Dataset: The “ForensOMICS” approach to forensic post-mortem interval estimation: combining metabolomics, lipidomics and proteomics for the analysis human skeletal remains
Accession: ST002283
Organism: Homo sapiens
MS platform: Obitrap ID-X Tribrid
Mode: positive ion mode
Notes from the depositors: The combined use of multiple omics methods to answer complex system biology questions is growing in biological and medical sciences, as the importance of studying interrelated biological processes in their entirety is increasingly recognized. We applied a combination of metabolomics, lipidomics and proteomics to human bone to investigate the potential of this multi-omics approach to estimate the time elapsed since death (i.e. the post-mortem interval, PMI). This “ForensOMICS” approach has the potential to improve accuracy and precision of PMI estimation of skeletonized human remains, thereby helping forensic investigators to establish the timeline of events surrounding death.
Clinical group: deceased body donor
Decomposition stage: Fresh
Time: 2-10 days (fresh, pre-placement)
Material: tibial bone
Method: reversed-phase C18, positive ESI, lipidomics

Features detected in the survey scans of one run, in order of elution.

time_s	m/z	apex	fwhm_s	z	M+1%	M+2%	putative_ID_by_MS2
359	678.5680	2.5e6	6	1	43	-
359	734.0213	2.2e6	3	-	-	-
359	579.4274	2.2e6	43	1	26	-
359	748.5382	2.1e6	4	-	-	-
362	719.5714	5.7e6	5	1	49	11	C39H79N2O7P [M+H]+
364	702.5378	3.5e6	10	1	34	7
364	688.5219	2.0e6	5	1	37	9
364	790.5901	1.9e6	4	-	-	-
375	527.4038	2.2e6	31	2	47	-
375	813.5742	2.0e6	13	-	-	-
378	447.3847	4.0e6	7	-	-	-	C29H51O3+
385	703.5761	4.4e8	6	1	44	11
385	725.5580	1.9e7	8	1	43	10
385	722.5492	2.6e6	6	2	78	-
393	729.5918	1.0e7	7	1	49	12	C41H82N2O6P+
393	1194.8184	7.4e6	6	1	82	37
401	758.5709	4.2e6	6	1	49	-	C42H81NO8P+
401	566.4791	2.0e6	5	1	34	-
403	659.9847	4.4e6	42	-	-	-
403	792.0629	2.9e6	76	-	-	-
403	549.4172	2.8e6	40	-	-	-
407	510.4894	8.8e6	5	1	32	7	Cer 32:1;O2, C32H63NO3 [M+H]+
407	492.4792	7.0e6	5	1	35	7	C32H62NO2+
407	659.4827	5.6e6	86	1	27	3
407	637.4697	5.2e6	150	2	71	-
407	615.4563	4.6e6	42	2	64	-
407	593.4434	3.6e6	43	2	80	-
407	532.4713	3.1e6	5	1	37	6
407	645.4671	2.8e6	141	2	80	-
407	601.4409	2.4e6	41	-	-	-
407	733.5197	2.2e6	18	1	43	-
407	717.5921	1.9e6	5	1	44	10	SM 35:1;O2, C40H81N2O6P [M+H]+
407	703.5090	5.0e6	40	2	77	-
407	725.5223	4.8e6	33	2	75	-
407	747.5353	4.4e6	28	-	-	-
407	681.9976	4.3e6	42	-	-	-
407	658.5115	3.6e6	19	-	-	-
407	769.5482	3.4e6	34	2	84	-
407	689.4934	2.8e6	40	2	70	-
407	667.4805	2.7e6	42	2	77	-
407	711.5065	2.5e6	39	2	78	-
407	746.5643	2.1e6	24	-	-	-
407	644.4958	2.1e6	11	1	35	-
408	705.5921	6.3e7	5	1	43	10	C39H82N2O6P+
408	727.5741	2.9e6	5	1	45	-
410	631.4976	3.3e6	5	1	41	10
410	652.4506	1.9e6	6	1	42	13
413	536.5050	1.0e7	6	1	40	8
413	518.4946	5.5e6	6	1	41	8	C34H64NO2+
413	558.4868	2.7e6	6	1	47	9
416	717.5922	1.9e7	5	1	46	12	SM 35:1;O2, C40H81N2O6P [M+H]+
416	536.1669	2.0e6	5	1	40	31
430	742.5761	2.0e6	6	1	50	28
435	546.4869	2.4e6	6	1	40	9	C33H65NNaO3+
436	524.5049	8.1e6	4	1	36	8	C33H65NO3 [M+H]+
436	506.4944	5.5e6	4	1	35	7	C33H64NO2+
436	682.5992	2.3e6	8	1	38	11
438	719.6076	1.9e6	7	1	42	11	SM 35:0;O2, C40H83N2O6P [M+H]+
442	734.5710	1.9e7	6	1	46	12
442	429.3740	4.8e6	2	-	-	-
442	430.3814	4.4e6	6	1	30	5
446	731.6077	7.0e7	5	1	45	12	SM 36:1;O2, C41H83N2O6P [M+H]+
446	760.5861	1.2e7	5	1	44	14	C42H82NO8P [M+H]+
446	753.5894	4.2e6	4	1	47	11	C41H83N2NaO6P+
453	757.6233	5.7e6	6	1	45	13	SM 38:2;O2, C43H85N2O6P [M+H]+
453	783.6389	3.0e6	6	1	55	13	SM 40:3;O2, C45H87N2O6P [M+H]+
454	616.6038	1.6e7	4	1	42	11	C41H78NO2+
454	608.5262	7.3e6	4	1	42	9	C37H70NO5+
454	563.4679	3.2e6	4	1	39	8	C35H63O5+
454	623.4538	2.7e6	88	-	-	-
454	600.4693	2.4e6	65	-	-	-
457	809.6542	3.3e6	10	1	55	19	C47H90N2O6P+
458	786.6020	3.1e6	6	1	57	27	PC 36:2, C44H84NO8P [M+H]+
462	688.5218	1.9e6	29	1	32	-
463	560.5022	1.1e7	7	1	40	9
463	583.5782	3.6e6	5	1	44	-
464	538.5203	1.2e8	5	1	40	8	Cer 34:1;O2, C34H67NO3 [M+H]+
464	520.5099	8.5e7	5	1	39	7	C34H66NO2+
464	1076.0324	7.9e6	4	1	77	31	C68H135N2O6+
464	1098.0147	5.8e6	5	1	70	34
464	1121.0903	2.1e6	4	1	78	29
466	733.6233	1.1e7	6	1	46	-	SM 36:0;O2, C41H85N2O6P [M+H]+
466	566.4789	3.4e6	6	1	35	9	C34H64NO5+
467	594.5103	7.4e6	6	1	37	10
468	608.5261	3.6e6	6	1	41	10
468	718.5760	2.4e6	6	1	44	-	PC O-32:1, C40H80NO7P [M+H]+
471	564.5359	4.6e6	4	1	39	11	Cer 36:2;O2, C36H69NO3 [M+H]+
471	546.5256	2.2e6	4	1	32	8	C36H68NO2+
473	745.6237	2.1e6	6	1	50	-	SM 37:1;O2, C42H85N2O6P [M+H]+
476	736.5443	7.6e6	8	1	47	13
476	773.5394	3.5e6	2	1	58	19
476	720.5915	2.7e6	6	1	42	8	C40H83NO7P+
477	663.4552	3.2e8	5	1	46	12
477	680.4813	2.2e8	5	1	47	11
477	708.5129	1.6e8	9	1	49	12
477	685.4368	1.0e7	8	1	50	12
477	634.5419	6.1e6	6	1	45	13
477	532.4407	2.9e6	5	1	45	-
477	515.4141	2.5e6	5	1	34	-
477	707.4947	2.4e6	8	-	-	-
